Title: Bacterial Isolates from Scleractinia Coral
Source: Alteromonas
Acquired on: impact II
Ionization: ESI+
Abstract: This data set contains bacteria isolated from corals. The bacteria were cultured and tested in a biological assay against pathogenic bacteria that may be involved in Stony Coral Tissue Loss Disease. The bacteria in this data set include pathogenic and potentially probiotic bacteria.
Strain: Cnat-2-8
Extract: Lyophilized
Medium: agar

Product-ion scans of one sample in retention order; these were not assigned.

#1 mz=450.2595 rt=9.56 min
72.0805,"4" / 121.1015,"2" / 137.0235,"100" / 138.0270,"9" / 146.1652,"5" / 194.0815,"90" / 195.0846,"11" / 211.1078,"2" / 238.2167,"18" / 265.1554,"5" / 282.1815,"13" / 285.1451,"4" / 302.1711,"12" / 309.2903,"3" / 351.3018,"2" / 360.1844,"32" / 373.7395,"9" / 382.2520,"51" / 396.1775,"2" / 423.2861,"3" / 438.1874,"10" / 450.2600,"67"

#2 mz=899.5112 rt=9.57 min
194.0811,"24" / 265.1549,"4" / 282.1811,"31" / 302.1713,"2" / 324.1917,"7" / 366.2019,"4" / 392.1816,"3" / 394.1975,"3" / 396.1763,"10" / 420.1765,"3" / 438.1871,"100" / 439.1901,"21" / 462.3324,"4" / 881.5015,"2" / 899.5117,"68"

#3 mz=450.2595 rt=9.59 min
72.0805,"3" / 121.1009,"2" / 137.0231,"100" / 138.0264,"8" / 146.1648,"5" / 163.1475,"2" / 194.0808,"90" / 195.0840,"11" / 238.2161,"17" / 265.1544,"5" / 282.1807,"13" / 285.1439,"5" / 302.1704,"11" / 309.2893,"3" / 351.3005,"2" / 360.1833,"32" / 373.7383,"9" / 382.2511,"52" / 396.1762,"2" / 423.2852,"3" / 438.1864,"10" / 450.2588,"68"

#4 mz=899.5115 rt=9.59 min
194.0806,"25" / 265.1540,"4" / 282.1804,"31" / 302.1702,"2" / 324.1908,"7" / 366.2015,"4" / 392.1805,"4" / 394.1960,"2" / 396.1754,"10" / 420.1757,"3" / 438.1859,"100" / 439.1892,"21" / 462.3316,"4" / 881.4999,"3" / 899.5106,"70"

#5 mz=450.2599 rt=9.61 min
72.0804,"4" / 121.1008,"2" / 137.0231,"100" / 138.0265,"8" / 146.1649,"4" / 194.0809,"90" / 195.0841,"11" / 238.2162,"17" / 265.1541,"5" / 282.1808,"12" / 283.1834,"2" / 285.1443,"5" / 302.1707,"12" / 309.2896,"3" / 351.3002,"2" / 360.1836,"31" / 373.7385,"8" / 382.2509,"45" / 396.1770,"2" / 423.2854,"3" / 438.1868,"9" / 450.2590,"60"

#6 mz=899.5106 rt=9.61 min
194.0806,"24" / 265.1541,"4" / 282.1804,"32" / 302.1706,"2" / 324.1912,"7" / 366.2014,"4" / 392.1810,"4" / 394.1956,"3" / 396.1754,"10" / 420.1755,"3" / 438.1860,"100" / 439.1892,"21" / 462.3317,"4" / 881.4982,"2" / 899.5098,"70"

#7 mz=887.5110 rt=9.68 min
194.0810,"29" / 211.1077,"2" / 265.1548,"5" / 282.1810,"37" / 302.1716,"3" / 324.1914,"9" / 366.2023,"4" / 392.1815,"4" / 394.1976,"3" / 396.1764,"11" / 420.1760,"4" / 438.1870,"100" / 439.1902,"24" / 450.3318,"5" / 869.5001,"2" / 887.5114,"59"

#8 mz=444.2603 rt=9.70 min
72.0804,"3" / 121.0283,"3" / 137.0232,"100" / 138.0266,"8" / 146.1653,"5" / 178.0863,"3" / 194.0811,"85" / 195.0844,"10" / 226.2165,"15" / 265.1552,"4" / 282.1814,"11" / 285.1450,"4" / 297.2900,"3" / 302.1709,"11" / 360.1844,"30" / 367.7387,"7" / 376.2520,"43" / 411.2853,"3" / 438.1873,"7" / 444.2599,"40"

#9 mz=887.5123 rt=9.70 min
194.0811,"29" / 265.1544,"5" / 282.1810,"37" / 302.1715,"3" / 324.1919,"8" / 366.2025,"4" / 392.1819,"4" / 394.1976,"3" / 396.1764,"10" / 420.1763,"3" / 438.1870,"100" / 450.3329,"4" / 869.5015,"3" / 887.5114,"79"

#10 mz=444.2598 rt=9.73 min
72.0805,"3" / 121.0286,"5" / 137.0233,"100" / 138.0268,"7" / 146.1654,"4" / 178.0862,"4" / 194.0813,"86" / 195.0847,"9" / 226.2164,"16" / 265.1553,"4" / 282.1814,"10" / 285.1451,"4" / 297.2905,"2" / 302.1710,"11" / 352.1861,"3" / 360.1840,"26" / 367.7392,"6" / 376.2519,"37" / 411.2863,"2" / 438.1875,"6" / 442.2610,"2" / 444.2595,"34"

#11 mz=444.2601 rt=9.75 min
72.0803,"4" / 121.0284,"11" / 137.0231,"100" / 138.0267,"7" / 146.1649,"4" / 178.0863,"9" / 194.0810,"83" / 226.2161,"13" / 238.2171,"3" / 265.1550,"4" / 282.1814,"9" / 285.1445,"4" / 297.2897,"2" / 302.1711,"10" / 352.1863,"4" / 360.1839,"20" / 367.7386,"5" / 374.2532,"4" / 376.2516,"31" / 438.1872,"6" / 442.2616,"6" / 444.2597,"28"

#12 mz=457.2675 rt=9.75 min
72.0805,"3" / 121.0648,"3" / 137.0232,"100" / 194.0810,"85" / 252.2315,"9" / 282.1812,"10" / 302.1701,"9" / 360.1837,"14" / 389.2587,"23" / 438.1851,"7" / 457.2670,"45"

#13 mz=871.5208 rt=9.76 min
194.0811,"29" / 266.1863,"15" / 282.1815,"25" / 324.1915,"5" / 422.1925,"35" / 438.1872,"49" / 869.5024,"16" / 871.5154,"100"

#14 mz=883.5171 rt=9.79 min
178.0861,"35" / 194.0811,"30" / 249.1597,"5" / 266.1866,"32" / 282.1811,"28" / 324.1944,"5" / 380.1808,"7" / 422.1927,"66" / 438.1874,"54" / 881.5024,"14" / 883.5152,"100"

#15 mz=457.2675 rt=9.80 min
72.0803,"3" / 137.0233,"100" / 194.0812,"84" / 252.2325,"13" / 282.1810,"9" / 302.1723,"7" / 360.1849,"19" / 380.7468,"5" / 388.2519,"3" / 389.2597,"28" / 457.2677,"43"

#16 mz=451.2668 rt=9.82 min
72.0802,"2" / 137.0231,"100" / 146.1650,"4" / 194.0808,"81" / 238.2161,"8" / 240.2322,"7" / 265.1540,"3" / 282.1813,"10" / 302.1713,"8" / 360.1843,"25" / 373.7377,"4" / 374.7475,"3" / 382.2517,"20" / 383.2591,"22" / 438.1872,"5" / 451.2661,"26"

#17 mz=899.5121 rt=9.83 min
194.0810,"42" / 282.1811,"47" / 324.1922,"9" / 366.2036,"5" / 396.1769,"11" / 438.1867,"100" / 899.5097,"60"

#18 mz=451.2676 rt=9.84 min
72.0806,"2" / 137.0233,"100" / 146.1654,"4" / 194.0811,"89" / 238.2161,"6" / 240.2328,"10" / 282.1819,"10" / 302.1721,"9" / 360.1847,"30" / 374.7469,"4" / 382.2518,"17" / 383.2597,"29" / 438.1883,"7" / 451.2670,"35"

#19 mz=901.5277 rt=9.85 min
194.0813,"33" / 282.1817,"42" / 324.1919,"10" / 366.2032,"4" / 392.1815,"4" / 396.1768,"11" / 438.1873,"100" / 464.3476,"2" / 883.5151,"2" / 899.5118,"36" / 901.5267,"64"

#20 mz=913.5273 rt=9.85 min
194.0813,"32" / 282.1814,"44" / 324.1922,"8" / 392.1822,"4" / 396.1772,"9" / 438.1871,"100" / 476.3487,"3" / 895.5193,"3" / 911.5131,"7" / 913.5269,"89"

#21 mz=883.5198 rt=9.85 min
194.0814,"50" / 282.1816,"39" / 324.1909,"8" / 392.1815,"4" / 396.1772,"10" / 422.1923,"18" / 438.1876,"83" / 881.5017,"20" / 883.5169,"100"

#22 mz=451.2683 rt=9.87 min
72.0807,"3" / 137.0237,"100" / 146.1657,"4" / 194.0818,"83" / 240.2331,"10" / 265.1557,"4" / 282.1823,"10" / 285.1454,"5" / 302.1724,"9" / 351.1801,"2" / 360.1855,"28" / 373.7401,"3" / 374.7484,"6" / 382.2536,"12" / 383.2609,"35" / 438.1896,"7" / 451.2687,"41"

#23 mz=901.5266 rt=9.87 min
194.0817,"34" / 265.1554,"5" / 282.1820,"43" / 302.1711,"3" / 324.1931,"9" / 366.2034,"4" / 392.1841,"4" / 394.1983,"2" / 396.1785,"11" / 420.1783,"3" / 438.1884,"100" / 464.3490,"3" / 883.5203,"2" / 899.5135,"22" / 901.5292,"75"

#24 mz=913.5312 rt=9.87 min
194.0818,"36" / 282.1816,"40" / 324.1926,"8" / 366.2029,"4" / 396.1768,"11" / 438.1880,"100" / 476.3491,"3" / 895.5181,"3" / 911.5140,"5" / 913.5290,"89"

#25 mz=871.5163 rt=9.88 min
194.0820,"38" / 266.1870,"14" / 282.1823,"23" / 324.1922,"5" / 422.1936,"32" / 438.1886,"54" / 869.5055,"23" / 871.5186,"100"

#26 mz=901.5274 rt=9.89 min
194.0811,"31" / 265.1546,"5" / 282.1810,"40" / 302.1720,"3" / 324.1920,"8" / 366.2026,"4" / 392.1824,"4" / 394.1954,"3" / 396.1765,"10" / 420.1773,"3" / 438.1872,"100" / 464.3489,"3" / 899.5107,"11" / 901.5262,"52"

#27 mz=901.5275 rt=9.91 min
194.0810,"28" / 265.1547,"5" / 282.1807,"37" / 302.1712,"2" / 324.1918,"8" / 366.2017,"4" / 392.1812,"4" / 394.1972,"3" / 396.1762,"10" / 420.1770,"3" / 438.1868,"100" / 464.3481,"4" / 899.5111,"8" / 901.5261,"54"

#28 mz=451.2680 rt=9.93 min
72.0802,"3" / 137.0233,"100" / 138.0269,"7" / 146.1652,"4" / 194.0813,"92" / 195.0847,"10" / 240.2322,"16" / 265.1548,"5" / 282.1817,"12" / 285.1443,"4" / 302.1713,"11" / 360.1842,"23" / 374.7468,"6" / 382.2519,"3" / 383.2597,"33" / 396.1774,"2" / 425.3017,"2" / 438.1885,"8" / 451.2675,"36"

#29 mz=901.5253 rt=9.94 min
194.0813,"30" / 265.1547,"5" / 282.1811,"42" / 302.1713,"2" / 324.1918,"8" / 366.2032,"4" / 392.1823,"4" / 394.1972,"3" / 396.1771,"11" / 420.1786,"3" / 438.1871,"100" / 464.3492,"4" / 883.5168,"3" / 899.5110,"7" / 901.5273,"78"

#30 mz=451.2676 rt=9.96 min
72.0805,"3" / 137.0233,"100" / 138.0267,"8" / 146.1656,"4" / 194.0812,"88" / 195.0847,"11" / 240.2325,"15" / 265.1552,"5" / 282.1821,"12" / 285.1449,"5" / 302.1717,"11" / 360.1842,"26" / 374.7466,"7" / 382.2532,"3" / 383.2598,"38" / 438.1871,"8" / 451.2672,"40"

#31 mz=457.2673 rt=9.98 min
72.0805,"4" / 121.1009,"2" / 137.0233,"100" / 146.1654,"4" / 194.0810,"92" / 252.2320,"16" / 265.1549,"4" / 282.1815,"11" / 285.1449,"4" / 302.1713,"10" / 360.1843,"30" / 380.7469,"8" / 389.2596,"47" / 438.1879,"8" / 457.2675,"64"

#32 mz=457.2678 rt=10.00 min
72.0805,"3" / 137.0232,"100" / 138.0266,"8" / 146.1649,"4" / 194.0811,"93" / 195.0841,"10" / 252.2322,"17" / 265.1549,"5" / 282.1809,"12" / 285.1446,"4" / 302.1709,"11" / 323.3060,"2" / 360.1844,"26" / 380.7461,"7" / 389.2596,"40" / 438.1874,"8" / 457.2674,"55"

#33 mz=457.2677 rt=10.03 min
72.0806,"3" / 137.0231,"100" / 138.0266,"9" / 146.1652,"4" / 194.0810,"94" / 195.0844,"11" / 252.2320,"17" / 265.1542,"5" / 282.1810,"12" / 285.1448,"4" / 302.1711,"11" / 323.3062,"3" / 360.1836,"28" / 365.3170,"2" / 380.7461,"8" / 389.2589,"43" / 396.1758,"2" / 438.1869,"10" / 457.2669,"58"

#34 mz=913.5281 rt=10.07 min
194.0808,"22" / 265.1544,"4" / 282.1807,"31" / 302.1706,"2" / 324.1916,"7" / 366.2015,"3" / 392.1818,"3" / 394.1964,"2" / 396.1761,"10" / 420.1760,"3" / 438.1865,"100" / 439.1896,"21" / 476.3475,"4" / 895.5159,"3" / 913.5268,"73"

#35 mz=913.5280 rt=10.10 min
194.0813,"23" / 265.1550,"4" / 282.1816,"31" / 302.1715,"2" / 324.1925,"7" / 366.2027,"3" / 392.1824,"3" / 394.1977,"3" / 396.1771,"10" / 420.1773,"3" / 438.1878,"100" / 439.1909,"20" / 476.3489,"4" / 895.5184,"2" / 913.5287,"71"

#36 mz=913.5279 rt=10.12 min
194.0812,"23" / 265.1550,"4" / 282.1814,"32" / 302.1717,"2" / 324.1921,"7" / 366.2030,"4" / 392.1817,"3" / 394.1973,"2" / 396.1772,"10" / 420.1769,"3" / 438.1876,"100" / 439.1908,"21" / 476.3491,"4" / 895.5191,"2" / 913.5288,"70"

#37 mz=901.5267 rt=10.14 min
194.0815,"26" / 195.0845,"3" / 265.1555,"5" / 282.1817,"34" / 283.1847,"5" / 302.1716,"2" / 324.1927,"8" / 366.2027,"4" / 392.1826,"4" / 394.1980,"3" / 396.1772,"11" / 420.1779,"3" / 438.1881,"100" / 439.1912,"24" / 464.3494,"5" / 883.5192,"3" / 901.5300,"64"

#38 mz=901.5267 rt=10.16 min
194.0815,"26" / 195.0850,"3" / 211.1084,"2" / 265.1550,"5" / 282.1817,"34" / 283.1847,"5" / 302.1714,"3" / 324.1924,"8" / 366.2030,"4" / 392.1824,"4" / 394.1981,"3" / 396.1774,"12" / 420.1772,"3" / 438.1878,"100" / 439.1909,"24" / 464.3490,"5" / 883.5197,"3" / 901.5295,"67"

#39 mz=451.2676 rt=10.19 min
72.0805,"3" / 137.0233,"100" / 138.0267,"9" / 146.1652,"5" / 194.0812,"90" / 195.0847,"10" / 240.2322,"18" / 241.2354,"3" / 265.1551,"5" / 282.1814,"12" / 285.1451,"5" / 302.1713,"13" / 311.3062,"3" / 353.3168,"3" / 360.1841,"38" / 374.7469,"10" / 383.2596,"58" / 383.7612,"25" / 396.1770,"3" / 425.3015,"3" / 438.1874,"10" / 451.2678,"60"

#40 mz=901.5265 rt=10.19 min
194.0810,"22" / 265.1546,"4" / 282.1812,"30" / 283.1843,"5" / 302.1713,"2" / 324.1917,"7" / 366.2022,"3" / 392.1816,"3" / 394.1968,"3" / 396.1766,"10" / 420.1767,"3" / 438.1871,"100" / 439.1901,"22" / 464.3480,"4" / 883.5168,"3" / 901.5283,"70"

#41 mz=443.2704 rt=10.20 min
121.0282,"96" / 137.0232,"100" / 178.0863,"65" / 194.0809,"64" / 240.2321,"18" / 266.1856,"8" / 352.1863,"38" / 375.2617,"32" / 422.1919,"5" / 443.2692,"65"

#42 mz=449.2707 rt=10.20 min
72.0806,"2" / 121.0284,"2" / 137.0231,"100" / 138.0264,"4" / 146.1651,"4" / 194.0810,"84" / 195.0842,"5" / 240.2321,"15" / 265.1548,"4" / 282.1812,"10" / 285.1448,"4" / 302.1711,"10" / 311.3062,"2" / 360.1839,"41" / 374.7466,"10" / 383.2593,"60" / 425.3019,"2" / 438.1871,"7" / 449.2707,"3"

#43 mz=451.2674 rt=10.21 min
72.0804,"3" / 137.0231,"100" / 138.0264,"9" / 146.1647,"5" / 194.0810,"90" / 195.0841,"11" / 240.2319,"18" / 241.2353,"3" / 265.1546,"5" / 282.1810,"12" / 285.1444,"5" / 302.1707,"13" / 311.3060,"3" / 353.3163,"2" / 360.1839,"39" / 374.7469,"10" / 383.2593,"59" / 396.1767,"2" / 425.3001,"3" / 438.1870,"10" / 451.2672,"61"

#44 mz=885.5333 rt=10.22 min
178.0862,"26" / 194.0812,"21" / 266.1861,"24" / 282.1811,"18" / 308.1975,"5" / 366.2040,"3" / 380.1799,"7" / 396.1762,"5" / 422.1921,"53" / 438.1871,"36" / 883.5170,"13" / 885.5302,"100"

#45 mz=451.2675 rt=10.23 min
72.0805,"3" / 121.0280,"2" / 137.0231,"100" / 138.0265,"8" / 146.1649,"4" / 194.0811,"88" / 195.0844,"11" / 240.2321,"17" / 241.2352,"3" / 265.1545,"5" / 282.1811,"13" / 285.1444,"5" / 302.1711,"12" / 311.3052,"3" / 353.3160,"2" / 360.1837,"37" / 374.7463,"10" / 383.2592,"55" / 396.1765,"2" / 425.3009,"3" / 438.1874,"9" / 451.2672,"57"

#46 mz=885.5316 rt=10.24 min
178.0860,"28" / 194.0804,"23" / 249.1602,"4" / 266.1866,"26" / 282.1815,"20" / 308.1967,"5" / 380.1820,"6" / 422.1921,"56" / 438.1868,"42" / 883.5150,"12" / 885.5297,"100"

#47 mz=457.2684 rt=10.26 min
72.0806,"3" / 137.0233,"100" / 194.0812,"87" / 252.2326,"11" / 282.1817,"10" / 302.1718,"9" / 320.2231,"8" / 360.1847,"19" / 389.2597,"26" / 438.1862,"6" / 457.2675,"47"

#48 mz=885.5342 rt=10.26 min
178.0860,"23" / 194.0810,"22" / 249.1598,"4" / 266.1861,"26" / 282.1811,"21" / 308.1965,"5" / 380.1809,"6" / 422.1918,"50" / 438.1872,"42" / 883.5149,"12" / 885.5320,"100"

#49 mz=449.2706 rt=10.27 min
72.0803,"3" / 121.0280,"6" / 137.0230,"100" / 146.1651,"4" / 178.0861,"5" / 194.0808,"85" / 240.2316,"15" / 265.1539,"4" / 282.1809,"9" / 285.1446,"4" / 302.1707,"10" / 345.0686,"3" / 352.1862,"4" / 360.1837,"38" / 374.7463,"9" / 381.2611,"4" / 383.2591,"54" / 438.1863,"7" / 449.2696,"6"

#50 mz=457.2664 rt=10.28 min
72.0806,"3" / 137.0231,"100" / 194.0807,"81" / 252.2318,"10" / 282.1806,"10" / 320.2223,"12" / 360.1830,"21" / 380.7447,"4" / 389.2589,"24" / 438.1858,"7" / 457.2669,"40"

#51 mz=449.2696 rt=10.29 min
72.0801,"3" / 121.0280,"8" / 137.0229,"100" / 146.1646,"4" / 178.0858,"7" / 194.0806,"81" / 240.2316,"14" / 252.2318,"2" / 265.1539,"4" / 282.1810,"9" / 285.1437,"4" / 302.1703,"10" / 311.3054,"2" / 345.0687,"6" / 351.1783,"2" / 352.1867,"5" / 360.1838,"34" / 374.7459,"9" / 381.2615,"5" / 383.2589,"51" / 438.1863,"7" / 449.2692,"8"

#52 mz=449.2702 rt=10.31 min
72.0805,"3" / 121.0279,"13" / 137.0230,"100" / 146.1651,"5" / 178.0857,"8" / 194.0807,"81" / 240.2316,"14" / 252.2318,"2" / 265.1540,"4" / 282.1812,"10" / 285.1442,"4" / 302.1714,"9" / 345.0685,"9" / 352.1857,"6" / 360.1837,"31" / 374.7456,"7" / 381.2610,"6" / 383.2583,"44" / 438.1857,"7" / 449.2694,"12"

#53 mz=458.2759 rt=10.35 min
72.0812,"2" / 137.0233,"100" / 194.0811,"81" / 254.2479,"7" / 282.1820,"10" / 302.1713,"11" / 360.1847,"25" / 381.7549,"4" / 389.2602,"14" / 390.2667,"25" / 438.1882,"8" / 458.2747,"37"

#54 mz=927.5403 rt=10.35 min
194.0811,"29" / 265.1556,"5" / 282.1811,"44" / 324.1924,"9" / 392.1819,"4" / 396.1773,"9" / 438.1869,"100" / 490.3633,"3" / 909.5309,"3" / 925.5265,"5" / 927.5432,"84"

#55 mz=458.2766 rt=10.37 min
72.0804,"3" / 137.0230,"100" / 194.0810,"87" / 254.2474,"10" / 282.1812,"12" / 302.1705,"9" / 324.1914,"2" / 360.1840,"28" / 381.7537,"5" / 389.2595,"12" / 390.2666,"29" / 438.1873,"8" / 458.2746,"40"

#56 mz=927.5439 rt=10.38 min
194.0805,"27" / 265.1542,"5" / 282.1807,"37" / 324.1913,"8" / 366.2020,"3" / 392.1817,"4" / 394.1963,"3" / 396.1760,"10" / 420.1765,"2" / 438.1866,"100" / 490.3629,"3" / 909.5304,"2" / 925.5248,"4" / 927.5414,"84"

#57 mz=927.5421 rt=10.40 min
194.0805,"27" / 265.1541,"5" / 282.1804,"37" / 302.1711,"2" / 324.1903,"8" / 366.2018,"3" / 392.1808,"3" / 396.1757,"10" / 420.1746,"2" / 438.1859,"100" / 490.3639,"4" / 909.5323,"3" / 925.5253,"3" / 927.5411,"78"

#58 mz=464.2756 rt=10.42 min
72.0804,"3" / 137.0230,"100" / 138.0263,"7" / 146.1654,"4" / 194.0808,"90" / 195.0839,"10" / 265.1544,"4" / 266.2475,"16" / 282.1812,"12" / 285.1438,"4" / 302.1702,"10" / 337.3217,"2" / 360.1840,"24" / 387.7548,"6" / 396.2668,"37" / 397.2704,"5" / 438.1859,"9" / 464.2747,"44"

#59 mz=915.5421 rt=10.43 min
194.0808,"30" / 265.1555,"5" / 282.1809,"43" / 324.1922,"9" / 366.2028,"4" / 396.1765,"10" / 438.1868,"100" / 478.3635,"3" / 897.5328,"3" / 913.5255,"15" / 915.5423,"86"

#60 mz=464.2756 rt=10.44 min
72.0806,"3" / 137.0233,"100" / 138.0269,"8" / 146.1654,"4" / 194.0813,"91" / 195.0849,"10" / 265.1548,"5" / 266.2481,"16" / 282.1819,"12" / 285.1451,"4" / 302.1713,"11" / 337.3220,"2" / 360.1844,"24" / 387.7544,"6" / 396.2677,"35" / 397.2705,"5" / 438.1879,"10" / 451.3177,"2" / 464.2756,"44"
